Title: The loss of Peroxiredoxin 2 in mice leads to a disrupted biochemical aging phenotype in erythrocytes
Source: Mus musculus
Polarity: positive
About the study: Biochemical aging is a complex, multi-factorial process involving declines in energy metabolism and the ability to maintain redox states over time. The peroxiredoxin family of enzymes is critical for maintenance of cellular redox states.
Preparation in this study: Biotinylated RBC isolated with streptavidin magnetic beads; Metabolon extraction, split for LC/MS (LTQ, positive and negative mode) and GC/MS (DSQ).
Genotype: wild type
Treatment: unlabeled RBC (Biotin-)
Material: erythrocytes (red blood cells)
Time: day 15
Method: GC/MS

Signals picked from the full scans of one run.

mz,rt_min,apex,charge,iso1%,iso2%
99.1,4.75,1.8e6,-,-,-
83.4,4.75,1.6e6,-,-,-
100.0,4.75,1.4e6,-,-,-
149.1,4.75,1.2e6,1,11,7
68.1,4.75,1.1e6,-,-,-
81.0,4.75,1.1e6,-,-,-
107.0,4.75,1.1e6,-,-,-
97.0,4.75,9.6e5,-,-,-
50.5,4.75,8.8e5,-,-,-
118.9,4.75,6.5e5,-,-,-
53.1,4.75,6.5e5,-,-,-
61.1,4.75,5.6e5,-,-,-
145.2,4.75,5.3e5,-,-,-
62.0,4.75,5.3e5,-,-,-
144.1,4.75,5.1e5,-,-,-
82.1,4.75,4.9e5,-,-,-
112.2,4.75,4.9e5,-,-,-
194.8,4.75,4.6e5,-,-,-
241.2,4.75,4.5e5,1,20,-
96.0,4.75,4.4e5,-,-,-
90.1,4.75,4.1e5,-,-,-
254.0,4.75,4.0e5,-,-,-
64.1,4.75,3.9e5,-,-,-
118.1,4.75,3.6e5,-,-,-
84.1,4.75,6.6e6,-,-,-
116.0,4.77,9.3e6,1,10,-
147.1,4.77,2.0e6,-,-,-
190.2,4.77,3.9e5,-,-,-
170.1,4.79,5.1e5,1,17,8
72.5,4.80,3.7e5,-,-,-
86.1,4.85,3.6e5,-,-,-
67.1,4.86,1.2e6,-,-,-
82.1,4.86,1.0e6,-,-,-
55.1,4.86,1.0e6,-,-,-
81.1,4.86,5.8e5,-,-,-
59.1,4.86,3.9e5,-,-,-
83.1,4.86,3.5e5,-,-,-
75.0,4.87,1.3e6,-,-,-
143.1,4.89,2.3e6,1,14,7
188.2,4.89,3.7e5,-,-,-
70.1,4.90,4.5e5,-,-,-
142.2,4.90,3.4e5,-,-,-
195.2,4.90,1.8e6,1,6,3
167.2,4.90,4.7e5,1,8,-
56.1,4.90,4.3e5,-,-,-
101.3,4.92,3.7e5,-,-,-
102.1,4.92,4.4e6,1,9,4
73.0,4.92,4.0e6,1,9,-
147.1,4.92,1.9e6,1,19,8
72.2,4.93,7.3e5,-,-,-
188.2,5.02,5.2e5,1,20,-
130.1,5.02,5.6e5,-,-,-
72.4,5.02,3.9e5,-,-,-
267.1,5.04,3.4e5,1,25,25
158.2,5.09,1.3e6,1,15,3
100.1,5.09,4.2e5,1,13,17
116.2,5.09,3.9e5,1,17,-
86.1,5.10,1.4e6,1,10,-
72.2,5.12,4.4e5,-,-,-
191.1,5.14,5.1e5,-,-,-
72.4,5.22,3.6e5,-,-,-
84.1,5.30,3.9e5,-,-,-
281.1,5.31,4.6e5,1,27,22
91.1,5.32,3.4e6,-,-,-
148.1,5.32,1.1e6,1,17,3
90.2,5.32,3.6e5,-,-,-
65.1,5.32,3.5e5,-,-,-
92.1,5.33,2.1e6,1,9,-
77.0,5.33,4.3e5,-,-,-
241.1,5.40,3.8e5,1,10,-
72.2,5.42,7.8e5,-,-,-
73.0,5.43,6.5e6,1,9,10
221.1,5.43,2.9e6,1,20,13
248.1,5.43,1.1e6,1,22,11
147.1,5.43,1.1e6,-,-,-
225.1,5.43,8.2e5,1,21,9
336.2,5.43,6.0e5,1,36,16
77.1,5.43,4.3e5,-,-,-
151.1,5.43,4.9e5,1,14,10
126.0,5.45,4.8e5,1,15,-
126.2,5.46,4.4e5,1,16,13
58.1,5.46,4.0e5,-,-,-
73.0,5.57,6.7e6,1,8,-
221.1,5.57,4.3e6,1,21,17
225.1,5.57,2.4e6,1,18,9
147.1,5.57,1.2e6,-,-,-
248.1,5.57,1.2e6,1,30,13
207.1,5.57,8.2e5,1,25,-
205.1,5.57,5.4e5,-,-,-
72.0,5.57,5.0e5,-,-,-
191.1,5.57,3.9e5,-,-,-
220.0,5.57,3.8e5,-,-,-
224.1,5.57,3.5e5,-,-,-
77.1,5.57,5.4e5,-,-,-
100.0,5.57,4.1e5,-,-,-
168.1,5.57,3.7e5,1,19,-
198.1,5.63,2.5e6,1,10,5
74.1,5.63,5.3e5,-,-,-
77.0,5.63,7.2e5,-,-,-
73.0,5.64,6.2e6,-,-,-
